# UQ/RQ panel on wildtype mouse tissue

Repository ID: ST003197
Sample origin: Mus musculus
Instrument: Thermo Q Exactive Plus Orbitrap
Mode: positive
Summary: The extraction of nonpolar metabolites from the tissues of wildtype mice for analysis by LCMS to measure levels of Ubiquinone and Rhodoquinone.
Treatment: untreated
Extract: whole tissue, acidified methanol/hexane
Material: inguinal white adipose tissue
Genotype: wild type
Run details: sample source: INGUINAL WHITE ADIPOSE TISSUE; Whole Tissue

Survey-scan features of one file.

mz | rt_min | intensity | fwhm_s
605.5 | 0.04 | 2.0e4 | 1
818.6 | 0.04 | 1.2e4 | 1
605.5 | 0.06 | 1.8e4 | 1
818.6 | 0.06 | 1.1e4 | 1
818.6 | 0.07 | 9.7e3 | 2
816.7 | 0.07 | 9.4e3 | 2
605.5 | 0.08 | 2.0e4 | 1
603.5 | 0.08 | 1.4e4 | 3
761.6 | 0.09 | 3.2e4 | 2
605.5 | 0.10 | 2.0e4 | 1
603.5 | 0.10 | 1.2e4 | 1
605.5 | 0.12 | 1.8e4 | 1
818.6 | 0.12 | 1.1e4 | 6
605.5 | 0.13 | 1.7e4 | 1
816.7 | 0.13 | 9.0e3 | 3
605.5 | 0.14 | 2.1e4 | 2
603.5 | 0.15 | 1.2e4 | 2
612.2 | 0.15 | 1.2e4 | 2
836.5 | 0.16 | 1.5e4 | 3
603.5 | 0.16 | 1.4e4 | 1
603.5 | 0.17 | 1.0e4 | 1
605.5 | 0.17 | 1.8e4 | 1
836.5 | 0.18 | 1.6e4 | 2
603.5 | 0.19 | 1.1e4 | 1
605.5 | 0.19 | 1.8e4 | 2
816.7 | 0.19 | 9.0e3 | 2
663.5 | 0.21 | 3.0e4 | 15
605.5 | 0.23 | 2.1e4 | 2
603.5 | 0.23 | 1.6e4 | 5
601.5 | 0.23 | 8.8e3 | 1
836.5 | 0.23 | 1.5e4 | 2
818.6 | 0.23 | 9.4e3 | 4
758.6 | 0.26 | 1.5e4 | 14
836.5 | 0.26 | 1.5e4 | 5
612.2 | 0.26 | 1.1e4 | 7
761.6 | 0.26 | 2.8e4 | 1
818.6 | 0.26 | 1.2e4 | 11
606.6 | 0.26 | 9.1e3 | 5
788.6 | 0.27 | 1.8e4 | 2
788.6 | 0.29 | 1.9e4 | 1
603.5 | 0.30 | 1.3e4 | 2
603.5 | 0.32 | 1.2e4 | 1
605.5 | 0.33 | 2.2e4 | 1
603.5 | 0.34 | 1.2e4 | 2
787.6 | 0.34 | 8.9e3 | 7
788.6 | 0.35 | 1.7e4 | 5
603.5 | 0.36 | 1.5e4 | 1
836.5 | 0.37 | 1.3e4 | 1
605.5 | 0.37 | 1.9e4 | 2
603.5 | 0.37 | 1.3e4 | 1
603.5 | 0.39 | 1.3e4 | 2
761.6 | 0.39 | 2.6e4 | 2
836.5 | 0.39 | 1.5e4 | 2
605.5 | 0.40 | 1.7e4 | 2
605.5 | 0.41 | 2.0e4 | 1
603.5 | 0.43 | 1.2e4 | 1
605.5 | 0.43 | 2.0e4 | 1
611.2 | 0.43 | 1.0e4 | 1
766.6 | 0.43 | 1.7e4 | 21
644.5 | 0.43 | 8.9e3 | 22
612.2 | 0.44 | 1.0e4 | 5
834.6 | 0.44 | 1.7e4 | 1
603.5 | 0.44 | 1.3e4 | 1
605.5 | 0.45 | 2.4e4 | 1
644.5 | 0.45 | 1.0e4 | 1
818.6 | 0.46 | 1.3e4 | 2
816.7 | 0.46 | 1.3e4 | 2
841.6 | 0.47 | 1.4e4 | 4
688.5 | 0.47 | 1.1e4 | 2
730.6 | 0.47 | 9.0e3 | 3
763.6 | 0.47 | 9.0e3 | 3
788.6 | 0.47 | 3.6e4 | 5
605.5 | 0.47 | 3.4e4 | 1
766.6 | 0.47 | 2.6e4 | 5
634.5 | 0.47 | 2.1e4 | 5
872.7 | 0.47 | 1.9e4 | 4
732.6 | 0.47 | 1.5e4 | 4
752.5 | 0.47 | 1.3e4 | 3
746.6 | 0.47 | 9.5e3 | 5
692.5 | 0.47 | 9.2e3 | 3
812.5 | 0.47 | 3.6e4 | 4
834.6 | 0.47 | 3.0e4 | 2
735.6 | 0.47 | 2.4e4 | 3
603.5 | 0.47 | 2.1e4 | 2
813.5 | 0.47 | 1.9e4 | 3
722.5 | 0.47 | 1.5e4 | 5
672.5 | 0.47 | 1.2e4 | 3
784.6 | 0.47 | 1.1e4 | 3
811.6 | 0.47 | 1.1e4 | 4
815.7 | 0.48 | 2.7e4 | 7
836.5 | 0.48 | 2.4e4 | 4
708.5 | 0.48 | 2.2e4 | 4
806.6 | 0.48 | 1.9e4 | 5
720.6 | 0.48 | 1.7e4 | 3
644.5 | 0.48 | 1.4e4 | 3
600.5 | 0.48 | 1.3e4 | 2
665.5 | 0.48 | 1.2e4 | 5
768.6 | 0.48 | 1.1e4 | 2
703.5 | 0.48 | 1.1e4 | 3
642.5 | 0.48 | 1.0e4 | 3
